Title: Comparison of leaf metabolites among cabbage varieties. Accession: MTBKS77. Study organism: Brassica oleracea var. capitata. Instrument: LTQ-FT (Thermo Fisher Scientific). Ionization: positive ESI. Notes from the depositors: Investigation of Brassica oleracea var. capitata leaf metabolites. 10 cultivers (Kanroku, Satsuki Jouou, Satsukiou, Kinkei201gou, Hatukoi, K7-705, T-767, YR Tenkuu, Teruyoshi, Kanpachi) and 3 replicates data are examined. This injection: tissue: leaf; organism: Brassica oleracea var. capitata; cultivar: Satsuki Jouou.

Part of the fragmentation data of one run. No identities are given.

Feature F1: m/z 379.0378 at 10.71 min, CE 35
309.9779[34] 310.9656[100]

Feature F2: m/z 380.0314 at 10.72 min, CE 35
311.9678[100]

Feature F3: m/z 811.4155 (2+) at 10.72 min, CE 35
666.1915[12] 679.7850[18] 680.4812[35] 722.7278[10] 736.7500[100] 737.5495[21]
788.1144[16] 788.9534[8] 1164.4951[13] 1165.5631[18]

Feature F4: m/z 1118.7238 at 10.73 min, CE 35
1060.4385[100]

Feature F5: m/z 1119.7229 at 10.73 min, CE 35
1092.7500[100]

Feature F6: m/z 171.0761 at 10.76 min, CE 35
89.0911[100] 130.1207[4] 139.0743[16] 143.1341[2] 150.1358[1] 153.0533[40]
154.0854[5]

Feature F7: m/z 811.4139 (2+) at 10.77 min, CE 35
666.5754[11] 680.1837[59] 681.0091[19] 722.8929[20] 736.3964[25] 736.9996[100]
788.3993[26] 794.1001[9] 1164.5210[10] 1165.5654[17]

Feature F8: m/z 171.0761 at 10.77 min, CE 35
89.0976[100] 97.1260[2] 125.0707[4] 130.1082[3] 135.1657[6] 139.0276[17]
143.0900[4] 150.1835[2] 153.1192[42] 154.0192[2]

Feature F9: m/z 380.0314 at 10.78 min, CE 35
311.9282[100]

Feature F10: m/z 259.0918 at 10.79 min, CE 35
84.1871[1] 130.1085[100]

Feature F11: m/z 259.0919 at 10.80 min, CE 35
84.1728[1] 130.0663[100]

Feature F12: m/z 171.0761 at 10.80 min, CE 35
89.1078[100] 126.1227[1] 130.0384[2] 135.1647[3] 139.0519[11] 143.1744[3]
150.1667[2] 153.0611[47] 154.1427[3]

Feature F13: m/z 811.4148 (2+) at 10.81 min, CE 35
666.4732[10] 680.4621[52] 723.1122[12] 736.7373[100] 737.4942[31] 788.2443[18]
793.6082[12] 1164.5010[10] 1165.5343[18] 1222.5720[9]

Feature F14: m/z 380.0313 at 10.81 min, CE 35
311.9211[100]

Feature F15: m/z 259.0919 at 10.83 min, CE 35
84.1472[2] 130.0467[100]

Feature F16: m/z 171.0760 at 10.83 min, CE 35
109.1218[2] 111.1403[2] 127.0658[3] 129.1676[4] 130.1022[5] 139.1465[29]
143.0608[7] 150.0802[4] 153.1394[100] 154.1354[7]

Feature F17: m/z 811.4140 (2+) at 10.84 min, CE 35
666.5238[14] 680.1648[70] 680.9874[20] 722.6468[15] 736.2705[62] 736.8781[100]
737.5060[24] 788.5453[27] 1164.4922[20] 1165.5291[22]

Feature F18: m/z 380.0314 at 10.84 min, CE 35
311.9084[100]

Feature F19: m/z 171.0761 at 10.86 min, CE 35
89.1058[100] 97.0195[1] 111.0483[4] 129.1134[1] 130.0144[2] 139.0597[17]
141.0329[1] 143.1883[3] 153.0872[48] 158.8941[1]

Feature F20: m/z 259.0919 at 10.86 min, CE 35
84.1589[1] 130.0530[100]

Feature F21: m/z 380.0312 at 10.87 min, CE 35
311.9680[100]

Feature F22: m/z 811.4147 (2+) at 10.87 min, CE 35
666.0853[13] 680.1632[47] 681.0086[11] 722.7463[11] 736.6418[100] 737.4764[26]
788.1902[18] 793.5850[10] 1164.5325[11] 1165.5206[15]

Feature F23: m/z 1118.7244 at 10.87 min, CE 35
500.5769[100]

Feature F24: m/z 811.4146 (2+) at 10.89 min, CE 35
666.1060[24] 680.1092[85] 681.0319[19] 722.6425[25] 736.4179[98] 737.0275[100]
787.8005[16] 788.5664[25] 1164.4780[28] 1165.5725[19]

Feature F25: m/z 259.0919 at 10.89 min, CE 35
84.1967[1] 130.0588[100]

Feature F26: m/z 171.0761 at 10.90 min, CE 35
89.0861[100] 110.9932[1] 125.1091[4] 130.1419[3] 135.1173[4] 139.0907[14]
143.1163[2] 149.9816[2] 153.1479[45] 154.1708[3]

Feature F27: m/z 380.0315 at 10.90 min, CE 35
311.9621[100]

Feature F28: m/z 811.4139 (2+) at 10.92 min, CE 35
666.0898[10] 680.1298[42] 680.9818[10] 722.6730[11] 736.6907[100] 737.5279[17]
788.1886[16] 1164.5236[12] 1165.5035[13] 1222.5253[6]

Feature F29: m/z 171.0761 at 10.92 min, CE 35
72.0794[14] 89.0936[100] 129.9755[3] 135.1761[3] 139.0643[18] 143.1771[2]
153.1142[40] 154.1482[4]

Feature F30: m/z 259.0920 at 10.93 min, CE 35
84.0518[1] 130.0705[100]
